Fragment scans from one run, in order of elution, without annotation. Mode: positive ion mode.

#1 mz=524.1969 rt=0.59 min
182.080:100 165.055:79 136.075:71 123.045:21 147.043:12 183.085:11 166.059:10 137.079:9 119.050:7 91.057:4

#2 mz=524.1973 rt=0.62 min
165.055:100 182.081:85 136.075:66 147.043:17 123.043:16 183.083:11 166.057:9 119.049:6 137.079:6

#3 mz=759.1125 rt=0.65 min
622.029:100 121.065:35 138.091:17 623.033:16

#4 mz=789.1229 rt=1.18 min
622.026:100 151.074:84 168.102:29 623.032:16 152.078:5

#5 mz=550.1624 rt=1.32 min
385.083:100 238.013:54 120.081:53 166.085:46 339.080:42 220.006:42 222.019:33 176.016:32 367.072:28 386.086:28

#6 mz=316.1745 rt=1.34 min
120.081:100 166.086:31 121.085:10 149.059:7 103.056:6

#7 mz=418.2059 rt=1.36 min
120.081:100 166.086:59 121.083:20 103.056:8 149.059:7 131.049:6 167.088:4

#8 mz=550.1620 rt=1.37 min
385.084:100 367.070:60 176.016:46 339.077:39 222.021:38 238.016:36 120.080:24 386.088:24 220.005:19 166.086:18

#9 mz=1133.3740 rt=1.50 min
284.098:100 152.056:61 285.101:13 567.188:8

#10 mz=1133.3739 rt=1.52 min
284.098:100 152.057:71 285.101:19 567.189:13 153.059:13

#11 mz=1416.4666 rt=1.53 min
284.096:100 152.056:43 567.187:30 568.190:15 285.102:13 286.107:8 569.198:7 153.063:7 306.077:6 589.163:5

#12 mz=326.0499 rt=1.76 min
152.057:100 112.051:85 135.029:57 176.994:39 153.054:19 95.025:18 178.000:12 96.031:12 230.076:10 114.057:9

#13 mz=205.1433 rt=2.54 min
123.044:100 129.137:17 124.048:13 112.113:11 106.096:10 84.085:10 100.074:10 165.058:9 119.051:9 81.960:9

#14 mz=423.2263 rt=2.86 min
129.101:100 245.075:54 217.081:36 240.134:30 130.086:30 328.195:28 84.082:27 225.169:26 414.716:26 414.227:25

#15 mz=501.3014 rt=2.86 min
215.139:100 501.308:73 287.174:45 216.143:36 169.099:27 298.168:24 242.150:22 152.053:21 84.082:20 185.127:19

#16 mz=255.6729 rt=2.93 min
110.071:100 156.077:66 84.083:16 86.098:12 111.073:11 93.050:8 112.089:5 157.078:5 179.136:4 251.150:4

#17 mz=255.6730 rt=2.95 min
110.071:100 156.076:56 84.082:28 95.060:8 251.150:7 111.075:7 86.098:5 166.064:5 83.064:5 93.046:5

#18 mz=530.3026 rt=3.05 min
530.304:100 513.274:45 129.105:37 169.110:37 473.286:33 312.164:29 197.102:28 154.095:25 173.090:22 310.170:22

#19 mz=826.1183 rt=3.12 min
622.029:100 188.070:35 205.096:18 623.031:13

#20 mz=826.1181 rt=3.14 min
622.029:100 188.070:39 205.097:18 623.031:14 189.074:5

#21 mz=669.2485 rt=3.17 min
188.070:100 205.096:32 189.073:16 146.060:12 463.107:10 206.101:5 277.026:5

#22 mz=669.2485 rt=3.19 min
188.071:100 205.096:27 146.061:13 189.074:12 463.106:7 159.091:4

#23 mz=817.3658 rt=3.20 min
205.097:100 188.070:51 206.099:18 189.073:6 146.061:5

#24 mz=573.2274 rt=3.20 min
188.070:100 205.096:24 189.076:22 146.057:18 469.272:7 147.061:6 303.172:6 358.964:6 226.093:6 130.085:5

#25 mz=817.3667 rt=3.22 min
205.096:100 188.070:48 206.099:12 189.073:8 409.186:5

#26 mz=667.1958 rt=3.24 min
463.109:100 188.071:42 277.025:40 446.079:31 464.104:31 205.094:24 308.089:21 259.015:18 179.046:17 332.033:16

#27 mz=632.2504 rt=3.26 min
188.070:100 447.130:76 205.096:49 189.071:24 448.134:20 261.057:18 430.105:17 144.085:15 352.241:14 243.044:14

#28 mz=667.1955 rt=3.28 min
463.104:100 188.071:68 277.027:52 446.079:47 215.021:27 464.107:26 402.084:25 417.099:23 158.084:23 332.037:21

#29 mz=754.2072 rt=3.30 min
112.051:100 227.066:21 439.074:12 188.070:11 113.051:11 550.115:9 205.092:7 97.030:6 228.069:5 622.026:5

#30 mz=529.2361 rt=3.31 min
188.070:100 205.096:18 146.060:16 189.073:10 159.089:5 261.054:4 206.099:4

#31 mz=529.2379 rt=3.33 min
188.070:100 205.095:35 189.073:17 146.057:13 206.098:6 118.062:5 144.084:5 147.066:5 190.074:4 261.055:4

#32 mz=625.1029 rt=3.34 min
622.028:100 623.032:45 540.003:19 188.070:9 288.034:7 477.989:7 558.020:6 475.992:5 415.969:5 541.005:4

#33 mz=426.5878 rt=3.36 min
110.072:100 129.102:33 188.068:21 360.873:19 155.093:19 237.132:18 220.106:13 171.150:12 196.103:12 186.124:11

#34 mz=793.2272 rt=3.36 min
152.056:100 589.139:98 478.096:94 97.029:76 309.036:45 327.043:39 188.065:37 590.136:30 181.049:29 205.097:24

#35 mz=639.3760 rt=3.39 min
639.376:100 110.071:29 336.200:13 603.853:12 630.861:12 155.091:12 531.798:11 631.363:10 604.359:8 171.146:7

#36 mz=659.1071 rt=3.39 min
136.060:100 332.072:29 216.084:14 152.055:10 524.049:10 176.993:10 333.074:9 312.046:8 188.071:8 137.062:6

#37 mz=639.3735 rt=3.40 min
639.374:100 110.070:29 531.790:13 631.364:12 630.859:12 532.290:9 540.309:8 604.356:8 603.857:8 166.060:7

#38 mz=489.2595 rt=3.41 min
173.127:100 201.120:59 188.069:31 272.156:28 143.080:24 202.123:18 361.157:13 174.128:13 218.108:13 147.077:12

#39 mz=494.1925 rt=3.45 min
188.068:100 205.095:36 146.058:22 189.071:19 138.053:13 144.066:11 255.140:9 126.053:8 148.060:6 147.064:4

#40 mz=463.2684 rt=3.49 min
463.267:100 181.059:68 427.746:53 129.104:50 226.082:47 342.211:36 84.047:32 112.087:28 454.749:28 167.033:24

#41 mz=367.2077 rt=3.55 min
188.070:100 146.060:65 156.080:50 195.011:39 144.080:35 130.065:29 229.096:29 332.112:25 132.079:19 118.067:18

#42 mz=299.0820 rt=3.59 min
136.062:100 119.036:14 120.080:12 137.065:9 129.101:7 103.055:6 97.030:6

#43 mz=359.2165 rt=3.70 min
110.071:100 129.102:47 155.091:25 181.058:14 84.083:13 196.107:12 266.122:12 220.107:11 157.107:11 166.062:11

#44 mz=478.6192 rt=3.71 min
110.072:100 129.101:54 157.096:52 112.086:29 237.138:29 180.088:27 136.076:26 471.784:26 155.093:26 84.082:24

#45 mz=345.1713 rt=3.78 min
110.072:100 221.102:32 176.083:22 207.124:19 136.076:16 127.086:16 249.097:16 201.104:14 306.117:12 195.088:11

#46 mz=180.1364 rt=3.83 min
84.082:100 86.099:22 178.134:17 85.083:15 129.102:14 130.084:9 120.080:8 166.120:8 117.039:7 147.993:7

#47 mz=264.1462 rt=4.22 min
163.038:100 135.044:47 145.029:43 117.033:39 112.114:23 220.096:17 164.042:14 89.041:12 177.054:8 120.081:6

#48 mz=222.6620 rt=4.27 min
129.102:100 84.082:81 152.143:16 111.091:9 130.105:9 197.165:8 86.099:7 183.113:6 112.076:6

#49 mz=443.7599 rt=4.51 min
129.102:100 156.077:73 186.122:68 110.071:51 136.075:36 187.144:33 141.102:25 127.086:23 240.134:23 269.160:21

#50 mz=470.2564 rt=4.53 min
222.110:100 163.038:39 310.209:20 293.183:13 130.049:12 234.109:11 243.061:11 165.052:10 147.075:10 223.113:9

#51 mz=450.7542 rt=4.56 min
243.062:100 215.067:45 271.056:40 149.021:24 244.064:13 272.059:7 216.070:6

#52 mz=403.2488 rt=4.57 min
86.097:100 199.176:99 129.101:58 143.115:56 207.062:50 110.070:48 173.125:47 156.076:34 185.161:33 136.074:27

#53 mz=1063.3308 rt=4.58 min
301.068:100 283.058:56 737.201:31 899.250:28 293.098:20 302.071:19 900.253:12 147.043:12 445.108:12 738.205:12

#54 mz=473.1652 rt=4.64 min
147.044:100 293.102:30 199.181:24 227.174:20 133.060:15 222.111:12 129.101:12 86.098:11 148.047:8 246.145:7

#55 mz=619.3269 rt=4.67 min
446.735:100 540.005:87 425.213:60 346.711:52 110.072:52 447.236:43 470.272:37 477.989:37 558.016:31 262.151:29

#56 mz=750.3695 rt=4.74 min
187.144:100 318.110:92 401.202:88 750.368:82 187.071:68 215.138:66 532.244:62 272.160:59 747.438:59 631.311:52

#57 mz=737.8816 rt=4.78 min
230.113:100 737.880:28 301.071:14 231.115:14 217.134:13 213.086:9 235.169:9 664.345:9 129.103:9 271.059:9

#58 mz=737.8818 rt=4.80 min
230.113:100 737.882:39 271.060:16 129.101:15 217.134:15 199.106:15 299.056:15 245.129:13 287.056:12 120.080:12

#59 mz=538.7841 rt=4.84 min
136.076:100 129.102:89 169.134:40 237.122:34 227.101:29 84.082:29 450.281:24 199.108:23 197.128:19 216.133:17

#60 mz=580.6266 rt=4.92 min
136.076:100 129.103:85 227.102:27 199.107:26 563.371:25 358.173:22 271.058:19 293.113:19 237.122:19 244.128:17

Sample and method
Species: Solanum tuberosum
MS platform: maXis Impact
Preparation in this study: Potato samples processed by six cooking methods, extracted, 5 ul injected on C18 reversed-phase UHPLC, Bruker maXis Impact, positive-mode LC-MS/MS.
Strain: All Red
Material: potato tuber
Treatment: Microwaved
Flesh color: Red
Method: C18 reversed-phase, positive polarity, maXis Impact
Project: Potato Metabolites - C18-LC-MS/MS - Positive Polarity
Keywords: Potato metabolites
